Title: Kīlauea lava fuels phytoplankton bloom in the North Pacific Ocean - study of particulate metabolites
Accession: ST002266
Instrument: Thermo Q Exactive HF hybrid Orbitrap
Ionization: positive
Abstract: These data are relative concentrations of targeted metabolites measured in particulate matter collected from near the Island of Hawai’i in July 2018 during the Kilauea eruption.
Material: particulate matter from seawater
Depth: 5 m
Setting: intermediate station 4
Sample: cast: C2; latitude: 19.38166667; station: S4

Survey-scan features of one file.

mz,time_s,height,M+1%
369.2977,683,5.9e4,-
103.9559,684,2.2e5,-
102.0420,684,5.2e4,-
95.0496,684,8.7e4,-
188.5634,685,1.2e5,-
102.0917,685,9.5e4,-
403.2327,685,3.6e4,-
118.1229,687,3.6e4,-
199.9880,687,5.1e5,-
156.9906,687,1.5e5,-
141.9835,688,4.6e4,-
125.0380,688,1.1e5,-
111.5380,688,5.0e4,-
369.1252,688,4.3e4,-
125.0455,689,5.6e4,-
111.5222,689,5.1e4,-
156.9906,690,1.4e5,-
124.0413,690,9.0e4,-
131.0350,690,3.8e4,-
188.5633,690,1.1e5,-
111.0206,691,4.5e5,-
246.6591,691,2.0e5,27
331.2843,691,1.5e5,20
226.1458,691,1.3e5,22
313.2737,691,8.0e4,26
415.2366,691,5.0e4,-
218.1571,691,4.0e4,-
188.5634,692,1.5e5,-
209.0768,692,6.6e4,-
102.0917,692,1.0e5,-
105.0451,693,9.9e4,-
102.0258,693,4.4e4,-
218.1571,693,3.9e4,-
103.9559,693,2.2e5,-
156.9906,693,1.3e5,-
449.3837,693,5.1e4,-
94.5460,694,2.5e5,-
102.0917,694,9.7e4,-
109.5244,694,6.2e4,-
172.9564,695,4.9e5,5
